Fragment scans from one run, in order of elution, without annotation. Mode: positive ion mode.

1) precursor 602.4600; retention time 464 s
602.460 (100), 600.474 (26), 567.483 (25), 559.104 (17), 519.544 (19), 507.344 (18), 438.795 (29), 413.186 (22), 411.248 (17), 403.256 (18), 337.024 (20), 325.207 (22), 325.179 (23), 324.283 (23), 323.184 (19), 321.131 (20), 320.255 (19), 319.199 (17), 310.195 (18), 301.293 (19), 281.143 (19), 272.037 (18), 200.968 (20), 198.968 (17), 184.174 (22), 167.103 (25), 144.000 (21), 123.084 (18)

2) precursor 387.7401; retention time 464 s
380.226 (25), 368.267 (25), 366.902 (26), 366.780 (23), 350.260 (28), 343.188 (24), 341.178 (100), 340.263 (34), 330.198 (22), 329.215 (35), 328.898 (30), 326.317 (34), 326.234 (27), 311.201 (32), 296.326 (39), 286.272 (25), 284.294 (34), 273.108 (22), 268.261 (22), 267.165 (24), 233.226 (22), 224.906 (24), 191.176 (23), 161.128 (24), 149.019 (23), 147.124 (29), 133.104 (28), 91.054 (25)

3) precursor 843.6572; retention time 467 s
843.651 (93), 837.616 (29), 788.614 (23), 788.541 (23), 786.582 (28), 784.592 (100), 782.504 (30), 773.085 (27), 757.459 (31), 694.814 (26), 664.210 (26), 661.276 (22), 660.612 (33), 659.263 (25), 632.859 (29), 606.755 (26), 583.524 (27), 581.431 (22), 480.427 (27), 438.358 (31), 361.274 (29), 324.885 (24), 292.158 (24), 281.230 (22), 184.072 (28), 166.097 (34), 86.085 (39), 78.996 (24)

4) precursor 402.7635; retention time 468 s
402.762 (22), 388.069 (10), 384.262 (10), 382.758 (10), 375.320 (12), 371.676 (12), 371.261 (13), 359.180 (14), 348.193 (11), 342.182 (24), 341.176 (100), 337.009 (11), 314.278 (10), 309.155 (10), 290.179 (10), 285.190 (10), 279.166 (11), 263.910 (11), 252.261 (11), 238.142 (13), 222.075 (11), 207.015 (12), 190.163 (12), 184.073 (34), 180.957 (10), 148.127 (10), 125.000 (16), 104.105 (10)

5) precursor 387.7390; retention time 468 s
385.319 (31), 385.288 (24), 377.229 (31), 375.408 (34), 360.208 (32), 351.232 (37), 343.186 (38), 341.178 (100), 330.852 (25), 323.320 (22), 312.187 (24), 297.273 (42), 296.340 (32), 289.810 (23), 283.168 (34), 279.149 (24), 265.056 (33), 228.093 (28), 200.953 (26), 193.186 (25), 189.160 (25), 176.149 (27), 161.963 (24), 146.984 (33), 125.131 (38), 114.090 (32), 99.101 (38), 97.100 (23)

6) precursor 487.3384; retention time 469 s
485.244 (34), 467.976 (30), 447.824 (40), 445.265 (46), 439.312 (31), 430.304 (32), 413.328 (39), 413.287 (35), 405.276 (34), 384.017 (35), 368.878 (28), 367.077 (33), 360.881 (30), 344.196 (26), 314.384 (34), 312.346 (32), 312.320 (39), 309.701 (37), 300.284 (39), 297.184 (100), 296.259 (32), 270.269 (33), 259.256 (40), 233.201 (53), 225.159 (36), 165.055 (28), 136.924 (26), 105.071 (35)

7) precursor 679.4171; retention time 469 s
679.417 (100), 677.403 (16), 638.298 (24), 637.337 (22), 637.297 (33), 636.026 (11), 623.344 (14), 616.752 (14), 582.248 (12), 581.240 (34), 578.811 (12), 577.262 (12), 570.814 (12), 560.252 (11), 525.176 (11), 495.440 (12), 443.248 (10), 411.284 (11), 408.028 (16), 322.187 (10), 312.318 (11), 301.247 (16), 297.180 (11), 270.979 (11), 213.144 (16), 185.071 (20), 184.072 (35), 164.012 (13)

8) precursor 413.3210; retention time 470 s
413.325 (100), 395.264 (43), 375.216 (39), 372.317 (47), 367.190 (39), 350.870 (39), 343.252 (41), 343.188 (53), 294.126 (41), 285.173 (35), 283.268 (46), 281.260 (41), 264.266 (40), 260.921 (50), 257.115 (41), 253.160 (49), 240.184 (36), 232.137 (35), 219.174 (40), 196.122 (38), 188.152 (36), 185.074 (40), 184.063 (31), 164.035 (43), 161.131 (33), 147.122 (36), 125.987 (40), 110.976 (40)

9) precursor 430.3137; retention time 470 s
421.317 (53), 413.296 (51), 399.321 (90), 393.282 (59), 382.245 (51), 371.321 (55), 367.293 (64), 354.323 (54), 353.316 (60), 341.196 (69), 325.681 (59), 319.195 (49), 271.240 (83), 261.149 (55), 229.161 (49), 227.177 (58), 220.105 (60), 184.074 (64), 179.108 (59), 173.137 (62), 162.125 (51), 158.959 (56), 158.111 (53), 151.153 (57), 147.115 (100), 145.098 (91), 137.154 (53), 136.936 (67)

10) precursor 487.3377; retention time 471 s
485.256 (43), 484.324 (39), 470.928 (42), 467.154 (40), 465.788 (41), 454.406 (40), 442.286 (56), 439.296 (46), 395.284 (44), 374.823 (40), 365.916 (52), 354.209 (41), 352.269 (42), 351.266 (49), 348.201 (55), 344.872 (47), 343.208 (46), 341.166 (59), 331.261 (41), 312.328 (100), 309.176 (41), 303.895 (56), 272.776 (42), 257.102 (44), 256.270 (40), 197.087 (56), 158.962 (38), 104.119 (43)

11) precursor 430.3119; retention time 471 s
428.299 (74), 425.487 (53), 411.321 (83), 410.289 (60), 409.789 (63), 409.278 (60), 390.722 (57), 376.655 (100), 365.171 (73), 343.219 (60), 312.298 (60), 301.137 (57), 292.202 (64), 259.173 (63), 245.188 (58), 230.247 (53), 226.955 (65), 219.210 (67), 199.150 (64), 194.019 (52), 192.019 (58), 189.141 (56), 175.108 (64), 158.965 (54), 145.090 (63), 133.072 (57), 132.982 (65), 131.090 (78)

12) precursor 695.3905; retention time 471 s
695.389 (52), 677.341 (17), 666.124 (20), 659.422 (23), 659.286 (100), 637.313 (22), 637.252 (17), 606.756 (16), 582.247 (27), 581.254 (17), 540.779 (18), 532.912 (18), 516.796 (20), 415.300 (16), 356.910 (23), 335.243 (16), 287.141 (17), 285.237 (20), 266.197 (18), 262.117 (17), 243.211 (16), 233.168 (25), 223.167 (17), 184.071 (32), 180.179 (19), 161.126 (20), 146.000 (17), 135.075 (17)

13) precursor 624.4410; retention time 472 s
624.442 (100), 621.394 (8), 583.836 (8), 553.245 (7), 539.646 (7), 536.098 (7), 495.957 (9), 477.719 (7), 476.733 (10), 464.334 (7), 439.295 (10), 384.188 (12), 376.863 (8), 329.320 (7), 327.226 (8), 326.856 (9), 319.145 (9), 301.095 (10), 291.200 (9), 271.126 (8), 257.178 (8), 251.179 (7), 226.956 (8), 217.176 (9), 135.006 (11), 121.102 (8), 115.021 (9), 104.105 (8)

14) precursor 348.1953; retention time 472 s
348.194 (18), 346.314 (9), 340.233 (9), 337.151 (8), 336.939 (8), 335.207 (9), 335.153 (24), 328.271 (10), 326.205 (8), 323.177 (8), 319.149 (9), 318.130 (11), 317.147 (23), 244.279 (14), 222.825 (9), 220.178 (42), 219.230 (8), 219.173 (100), 204.090 (12), 203.146 (9), 179.139 (10), 156.116 (11), 152.114 (8), 134.065 (10), 123.038 (11), 121.007 (12), 86.947 (9)

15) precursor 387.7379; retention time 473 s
375.909 (43), 373.899 (29), 369.761 (46), 355.209 (40), 348.188 (37), 345.382 (32), 345.282 (30), 344.163 (27), 343.192 (26), 342.171 (40), 341.210 (32), 341.177 (100), 332.221 (26), 327.176 (30), 323.041 (26), 317.843 (28), 311.187 (28), 293.177 (28), 292.906 (32), 291.156 (25), 271.185 (30), 264.971 (41), 251.046 (26), 222.084 (36), 219.177 (29), 214.913 (31), 147.117 (32), 119.085 (34)

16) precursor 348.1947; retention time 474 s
348.192 (16), 346.322 (10), 345.196 (12), 336.161 (15), 335.154 (41), 325.121 (12), 317.148 (10), 308.693 (15), 304.972 (12), 290.124 (12), 259.163 (15), 221.186 (11), 220.177 (50), 219.173 (100), 219.047 (17), 213.002 (14), 211.047 (18), 210.042 (12), 203.155 (10), 203.107 (11), 192.937 (17), 181.050 (19), 159.984 (16), 146.991 (10), 97.070 (13)

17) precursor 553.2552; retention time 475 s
553.255 (100), 551.332 (4), 550.693 (4), 548.459 (4), 535.182 (4), 511.230 (4), 451.488 (4), 450.289 (4), 438.399 (4), 420.195 (9), 419.182 (9), 415.805 (4), 410.775 (4), 386.761 (4), 368.893 (5), 363.211 (4), 362.897 (4), 288.920 (7), 272.989 (4), 259.057 (4), 257.270 (6), 256.263 (17), 255.090 (4), 231.049 (4), 212.242 (4), 184.084 (4), 159.999 (4), 133.099 (4)

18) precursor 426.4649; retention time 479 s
426.466 (38), 392.043 (19), 368.194 (18), 366.745 (18), 365.310 (18), 358.217 (18), 357.239 (25), 344.218 (19), 341.169 (29), 335.222 (17), 331.260 (17), 311.197 (21), 297.193 (17), 285.186 (18), 257.069 (22), 233.225 (17), 231.253 (25), 230.246 (100), 230.104 (16), 212.242 (19), 196.816 (20), 184.074 (20), 180.957 (25), 175.182 (19), 174.193 (19), 164.139 (17), 148.117 (19), 105.114 (18)

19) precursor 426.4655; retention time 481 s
426.469 (91), 343.186 (17), 332.217 (17), 309.040 (20), 299.189 (24), 291.971 (17), 286.309 (23), 278.057 (19), 268.190 (17), 258.275 (25), 256.764 (20), 255.154 (29), 237.154 (23), 235.152 (18), 231.252 (35), 230.249 (100), 212.238 (32), 203.232 (27), 202.219 (21), 185.131 (18), 182.991 (18), 180.952 (19), 179.108 (21), 174.083 (21), 159.027 (27), 147.118 (31), 141.829 (18), 123.117 (25)

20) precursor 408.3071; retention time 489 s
376.176 (31), 365.190 (36), 361.206 (34), 346.932 (39), 345.234 (33), 343.199 (31), 341.175 (61), 339.216 (46), 321.211 (33), 315.154 (31), 266.171 (80), 256.156 (34), 251.198 (35), 250.183 (40), 242.919 (33), 239.131 (31), 221.184 (44), 184.073 (63), 178.118 (100), 162.944 (31), 147.117 (31), 136.117 (32), 122.053 (30), 121.097 (30), 109.902 (39), 109.107 (69), 95.029 (33), 59.090 (35)

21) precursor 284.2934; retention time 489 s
284.295 (100), 255.097 (23), 228.232 (27), 215.036 (22), 190.976 (34), 178.940 (10), 173.166 (32), 158.832 (10), 154.070 (35), 144.141 (33), 121.102 (18), 116.105 (37), 112.121 (24), 103.097 (37), 102.933 (24), 95.086 (36)

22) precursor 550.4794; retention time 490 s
550.480 (100), 521.266 (12), 423.446 (13), 402.279 (13), 393.775 (15), 361.202 (11), 357.218 (11), 341.310 (12), 331.215 (13), 321.210 (11), 315.228 (10), 313.203 (22), 312.247 (14), 309.194 (12), 299.066 (16), 289.160 (11), 286.306 (11), 273.266 (20), 272.258 (48), 267.223 (10), 259.154 (10), 245.229 (13), 244.225 (55), 227.193 (13), 217.121 (11), 206.812 (11), 132.105 (11), 131.165 (10)

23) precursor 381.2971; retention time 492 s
379.164 (23), 349.226 (23), 334.243 (24), 333.241 (22), 332.214 (45), 331.212 (100), 328.855 (26), 317.201 (24), 313.202 (63), 295.195 (49), 293.175 (26), 285.123 (25), 279.217 (26), 268.819 (28), 245.076 (24), 223.142 (24), 196.122 (20), 184.069 (26), 183.115 (24), 175.077 (30), 172.946 (20), 171.060 (24), 161.025 (22), 149.012 (24), 135.119 (31), 131.003 (28), 121.104 (22), 112.991 (29)

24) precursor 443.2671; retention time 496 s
441.218 (14), 377.283 (14), 363.238 (14), 359.245 (100), 350.233 (19), 345.274 (14), 342.259 (19), 341.233 (79), 334.734 (14), 324.226 (23), 323.223 (54), 308.382 (14), 279.774 (14), 271.142 (20), 268.219 (18), 256.152 (16), 254.144 (13), 216.008 (15), 198.088 (18), 188.062 (15), 184.074 (17), 177.019 (15), 171.081 (12), 161.068 (13), 149.128 (14), 114.901 (16), 112.986 (14), 104.113 (14)

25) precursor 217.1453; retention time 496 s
212.091 (22), 170.011 (29), 156.892 (26), 155.089 (42), 151.934 (32), 150.014 (45), 149.011 (76), 139.005 (38), 130.999 (100), 118.996 (68), 112.997 (31), 98.976 (27), 67.001 (24)

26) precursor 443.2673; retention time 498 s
413.311 (26), 393.277 (24), 377.261 (27), 360.251 (46), 359.244 (100), 342.236 (68), 341.236 (94), 341.004 (23), 325.228 (44), 324.220 (30), 323.266 (24), 323.223 (97), 311.309 (36), 311.197 (28), 302.698 (25), 301.298 (25), 289.129 (33), 278.866 (32), 276.054 (25), 261.149 (25), 252.147 (35), 184.066 (28), 176.997 (24), 163.111 (23), 156.173 (25), 135.117 (23), 112.098 (24), 93.073 (35)

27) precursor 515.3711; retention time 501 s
513.504 (53), 513.363 (42), 499.351 (44), 474.841 (35), 467.351 (65), 463.203 (40), 457.540 (38), 449.277 (31), 438.349 (33), 412.794 (39), 391.264 (36), 383.303 (31), 382.346 (36), 382.303 (51), 381.290 (100), 375.131 (43), 365.326 (41), 344.122 (31), 343.189 (31), 309.949 (42), 303.702 (54), 297.163 (38), 264.272 (39), 197.106 (39), 193.084 (38), 161.960 (30), 158.967 (54), 107.045 (40)

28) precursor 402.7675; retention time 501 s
395.952 (54), 393.275 (52), 380.322 (44), 379.725 (39), 361.198 (48), 360.342 (38), 342.239 (39), 342.180 (100), 341.186 (55), 338.281 (35), 326.780 (39), 323.184 (45), 306.276 (47), 305.250 (44), 288.920 (53), 283.258 (53), 277.145 (34), 275.142 (35), 274.160 (45), 258.040 (35), 252.144 (36), 241.076 (55), 220.935 (34), 213.972 (43), 195.972 (51), 191.217 (60), 166.066 (69), 134.088 (38)

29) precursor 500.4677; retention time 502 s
498.489 (51), 469.366 (10), 385.288 (10), 373.215 (10), 360.284 (11), 359.240 (11), 341.245 (28), 323.225 (15), 312.294 (51), 311.296 (100), 302.335 (12), 301.892 (12), 294.184 (15), 283.257 (45), 269.248 (15), 260.249 (16), 243.249 (14), 242.246 (47), 228.235 (11), 225.177 (14), 206.838 (11), 205.199 (12), 191.972 (21), 173.085 (11), 149.014 (11), 121.104 (12), 102.111 (12), 102.091 (13)

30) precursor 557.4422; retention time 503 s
555.515 (4), 555.391 (4), 514.415 (4), 463.254 (5), 444.267 (5), 443.259 (4), 391.253 (5), 387.802 (5), 381.739 (10), 380.795 (9), 380.287 (4), 379.788 (4), 379.293 (24), 378.790 (49), 378.291 (100), 377.938 (4), 376.889 (4), 374.707 (5), 288.924 (5), 284.354 (4), 284.287 (5), 266.294 (5), 245.172 (5), 245.147 (5), 236.154 (5), 226.253 (5), 199.088 (5), 197.092 (4)

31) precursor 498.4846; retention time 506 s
498.483 (100), 468.297 (21), 455.466 (21), 436.448 (18), 401.261 (22), 325.189 (23), 312.299 (16), 311.295 (81), 297.275 (49), 285.263 (22), 283.261 (15), 275.278 (18), 269.249 (16), 269.223 (18), 259.877 (26), 256.265 (30), 254.227 (18), 243.245 (15), 242.284 (20), 242.246 (50), 233.222 (21), 232.230 (18), 228.228 (42), 226.953 (17), 180.957 (16), 158.964 (19), 154.067 (21), 101.105 (28)

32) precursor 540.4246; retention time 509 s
540.427 (100), 538.550 (8), 537.337 (10), 502.310 (8), 501.856 (10), 494.358 (10), 487.567 (11), 451.475 (9), 445.229 (10), 442.476 (15), 436.892 (10), 429.284 (12), 423.477 (11), 414.824 (13), 414.788 (15), 402.277 (9), 399.422 (12), 395.469 (13), 373.245 (12), 349.198 (9), 339.221 (10), 307.262 (12), 300.277 (11), 290.270 (8), 256.263 (8), 240.029 (8), 184.073 (12), 135.006 (11)

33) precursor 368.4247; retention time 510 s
368.423 (100), 357.724 (7), 340.247 (7), 329.233 (6), 325.328 (7), 325.081 (8), 302.881 (8), 298.096 (6), 297.183 (6), 282.278 (4), 185.130 (9), 184.076 (10), 155.131 (7), 147.083 (12), 141.055 (7), 133.103 (7), 110.106 (9), 82.958 (7)

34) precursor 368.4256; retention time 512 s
368.424 (100), 366.254 (5), 366.014 (5), 336.242 (6), 335.073 (6), 325.228 (4), 309.172 (6), 303.872 (5), 301.882 (3), 289.004 (6), 277.132 (10), 261.200 (5), 252.141 (7), 251.094 (4), 193.814 (6), 185.082 (7), 184.887 (5), 99.044 (7)

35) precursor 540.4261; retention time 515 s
540.425 (100), 538.800 (7), 537.499 (8), 537.310 (7), 531.342 (6), 526.407 (6), 524.401 (6), 517.121 (8), 510.336 (6), 498.037 (8), 479.377 (7), 472.889 (6), 419.244 (7), 372.220 (5), 363.375 (7), 350.028 (7), 312.342 (7), 292.909 (6), 284.292 (10), 256.261 (24), 226.950 (8), 223.220 (6), 212.235 (7), 203.096 (6), 167.026 (5), 163.986 (7), 151.969 (5), 135.003 (7)

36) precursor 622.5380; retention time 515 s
622.535 (100), 620.902 (8), 620.416 (6), 619.354 (6), 570.756 (6), 561.452 (6), 516.718 (6), 478.389 (5), 470.724 (6), 433.254 (6), 414.873 (6), 391.335 (8), 372.335 (6), 348.894 (7), 346.321 (7), 345.321 (11), 344.402 (7), 344.313 (30), 340.380 (7), 304.254 (7), 296.262 (6), 249.106 (6), 226.956 (7), 220.941 (6), 218.917 (6), 209.190 (9), 207.153 (10), 158.967 (7)

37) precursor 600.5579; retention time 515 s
600.556 (100), 598.897 (15), 598.503 (16), 597.606 (16), 535.488 (29), 534.489 (39), 494.486 (33), 370.304 (16), 369.321 (22), 347.325 (17), 344.314 (30), 341.268 (16), 317.243 (23), 316.288 (19), 283.260 (37), 279.016 (18), 275.169 (16), 262.922 (18), 258.839 (18), 256.268 (16), 238.086 (18), 235.164 (22), 224.172 (19), 185.133 (16), 159.095 (16), 157.099 (24), 147.112 (17), 121.117 (24)

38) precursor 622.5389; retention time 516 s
622.536 (100), 620.914 (18), 620.398 (19), 620.308 (21), 619.371 (18), 605.515 (31), 593.264 (23), 578.011 (21), 564.784 (17), 534.473 (33), 521.299 (22), 490.308 (19), 480.217 (17), 451.297 (21), 396.332 (18), 344.315 (28), 340.383 (22), 311.295 (38), 284.226 (25), 282.101 (19), 274.272 (18), 264.237 (17), 226.947 (19), 216.918 (17), 199.049 (22), 155.064 (17), 141.065 (18), 115.084 (20)

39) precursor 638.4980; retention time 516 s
638.495 (100), 636.386 (56), 635.142 (28), 611.378 (25), 531.434 (22), 523.276 (27), 470.336 (25), 433.320 (22), 425.166 (23), 378.269 (25), 337.332 (29), 336.329 (27), 334.321 (27), 312.322 (38), 312.292 (24), 301.205 (23), 294.941 (28), 291.172 (22), 284.289 (27), 257.127 (28), 231.104 (30), 228.950 (26), 227.952 (34), 226.950 (31), 217.079 (27), 172.123 (23), 149.094 (31), 139.108 (23)

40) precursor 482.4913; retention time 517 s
482.491 (10), 479.520 (7), 452.473 (20), 451.467 (36), 451.226 (7), 450.465 (100), 441.762 (9), 393.348 (8), 379.167 (10), 360.249 (6), 329.168 (8), 311.289 (19), 302.297 (8), 296.296 (7), 294.194 (7), 290.297 (9), 284.880 (7), 284.256 (6), 283.264 (8), 266.281 (7), 254.236 (6), 229.239 (7), 228.228 (7), 201.933 (8), 200.197 (14), 193.155 (7), 156.034 (10), 66.906 (11)

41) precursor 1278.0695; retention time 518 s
950.390 (13), 865.590 (10), 787.596 (9), 770.586 (11), 770.332 (9), 768.582 (29), 767.576 (50), 766.574 (100), 765.610 (28), 765.569 (12), 764.636 (19), 764.564 (21), 763.636 (10), 755.614 (9), 742.734 (12), 724.520 (10), 634.871 (11), 628.852 (9), 623.516 (12), 558.529 (11), 535.504 (9), 534.469 (13), 512.498 (11), 430.929 (13), 347.095 (11), 184.073 (30), 168.071 (11), 158.984 (12)

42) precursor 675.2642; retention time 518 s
675.263 (100), 673.481 (34), 672.525 (29), 672.483 (28), 643.445 (21), 631.298 (28), 573.787 (18), 461.218 (31), 409.148 (28), 407.146 (42), 402.286 (31), 389.127 (19), 365.261 (28), 353.348 (19), 336.016 (29), 313.273 (54), 311.262 (63), 299.256 (23), 288.920 (18), 284.223 (17), 269.961 (26), 261.261 (21), 261.216 (20), 256.257 (21), 184.072 (33), 160.044 (28), 144.062 (29), 107.084 (19)

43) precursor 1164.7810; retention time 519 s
897.633 (7), 787.597 (5), 760.537 (7), 690.269 (5), 659.389 (5), 659.338 (9), 612.382 (7), 580.519 (6), 578.517 (11), 535.488 (6), 534.524 (5), 534.478 (11), 516.953 (5), 515.136 (6), 514.512 (15), 513.506 (33), 512.581 (5), 512.502 (100), 510.511 (5), 489.709 (7), 476.333 (6), 474.758 (8), 459.302 (5), 437.803 (8), 418.849 (5), 348.954 (9), 204.091 (5), 184.082 (5)

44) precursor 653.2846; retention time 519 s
653.281 (58), 651.774 (38), 650.421 (42), 620.897 (50), 609.594 (31), 599.247 (42), 598.220 (100), 597.226 (50), 541.163 (33), 515.132 (31), 509.397 (42), 509.298 (33), 422.843 (36), 409.076 (30), 396.185 (34), 387.790 (34), 385.155 (42), 343.237 (39), 330.107 (30), 319.340 (34), 312.310 (34), 304.365 (31), 242.935 (36), 226.962 (30), 166.091 (63), 147.112 (42), 140.062 (33), 133.087 (56)

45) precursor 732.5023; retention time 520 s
732.502 (51), 730.437 (6), 728.943 (6), 728.583 (6), 705.464 (6), 677.267 (5), 608.543 (7), 601.586 (6), 596.494 (6), 590.534 (6), 534.490 (6), 452.291 (6), 407.243 (5), 378.284 (7), 365.280 (5), 361.273 (6), 359.250 (10), 353.297 (6), 339.289 (6), 314.211 (6), 277.185 (5), 226.952 (5), 204.084 (10), 186.073 (6), 185.074 (15), 184.071 (100), 144.061 (7), 143.816 (8)

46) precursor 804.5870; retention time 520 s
804.581 (16), 802.593 (14), 802.549 (16), 801.559 (10), 785.571 (7), 762.472 (8), 747.516 (7), 744.533 (10), 744.493 (8), 741.525 (7), 733.511 (7), 641.443 (6), 627.580 (8), 623.510 (7), 480.335 (7), 297.293 (7), 293.147 (7), 291.121 (6), 230.122 (7), 229.070 (6), 226.948 (11), 189.121 (7), 185.077 (7), 184.073 (100), 184.044 (7), 126.052 (7), 125.000 (7), 95.128 (8)

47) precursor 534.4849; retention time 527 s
534.488 (100), 532.859 (32), 532.355 (23), 461.248 (24), 416.228 (24), 404.195 (22), 390.230 (28), 357.142 (23), 325.128 (22), 323.234 (25), 318.257 (24), 317.178 (24), 309.291 (23), 281.170 (27), 258.270 (22), 257.266 (94), 256.308 (27), 256.260 (98), 229.236 (43), 228.228 (74), 210.937 (23), 200.201 (28), 189.174 (29), 184.082 (22), 124.083 (23), 123.119 (21), 123.090 (22), 97.070 (25)

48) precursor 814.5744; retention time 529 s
814.570 (62), 759.535 (41), 759.496 (37), 756.558 (46), 756.504 (54), 755.495 (65), 753.675 (27), 747.520 (43), 746.541 (30), 746.497 (46), 689.246 (27), 628.582 (28), 459.358 (27), 438.378 (27), 430.894 (27), 399.260 (28), 369.145 (27), 365.333 (29), 359.231 (27), 339.287 (36), 298.910 (28), 244.998 (28), 204.087 (38), 201.035 (29), 184.074 (100), 169.006 (32), 120.835 (28), 115.040 (27)

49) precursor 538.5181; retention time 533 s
538.519 (100), 536.485 (17), 467.248 (19), 464.342 (18), 440.275 (18), 406.125 (22), 404.659 (18), 401.150 (17), 367.195 (26), 338.343 (23), 314.296 (20), 313.327 (19), 311.292 (29), 310.282 (20), 309.281 (57), 284.299 (28), 284.260 (26), 283.265 (34), 257.269 (20), 257.185 (24), 256.263 (81), 253.960 (22), 253.137 (17), 239.125 (21), 229.230 (27), 200.199 (38), 179.062 (22), 128.958 (16)

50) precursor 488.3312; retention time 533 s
488.332 (100), 486.357 (21), 485.383 (23), 485.287 (13), 462.860 (19), 460.305 (15), 456.060 (12), 453.473 (31), 426.364 (22), 391.213 (17), 389.329 (13), 376.326 (27), 375.320 (16), 372.861 (11), 366.258 (17), 365.311 (32), 341.247 (13), 338.178 (22), 330.895 (13), 321.245 (17), 309.200 (17), 288.913 (16), 263.197 (20), 229.194 (11), 226.950 (12), 216.918 (14), 166.087 (20), 144.074 (27)

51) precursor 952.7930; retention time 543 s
861.710 (8), 817.625 (14), 814.555 (7), 803.574 (7), 726.251 (7), 643.281 (18), 621.307 (31), 614.318 (8), 601.197 (7), 564.515 (12), 563.592 (9), 563.519 (56), 562.517 (100), 526.206 (9), 509.205 (7), 488.830 (6), 474.907 (9), 420.173 (11), 417.368 (6), 414.264 (12), 413.267 (26), 362.912 (8), 333.270 (8), 331.098 (8), 328.288 (7), 241.233 (7), 232.148 (6), 211.197 (7)

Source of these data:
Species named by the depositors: Bryozoan and Tunicates
Mass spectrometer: maXis
Study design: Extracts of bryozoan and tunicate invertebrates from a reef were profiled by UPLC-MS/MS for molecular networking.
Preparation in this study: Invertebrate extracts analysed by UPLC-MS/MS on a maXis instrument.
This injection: method: UPLC-MS/MS, maXis; material: invertebrate extract (bryozoan or tunicate)
Title: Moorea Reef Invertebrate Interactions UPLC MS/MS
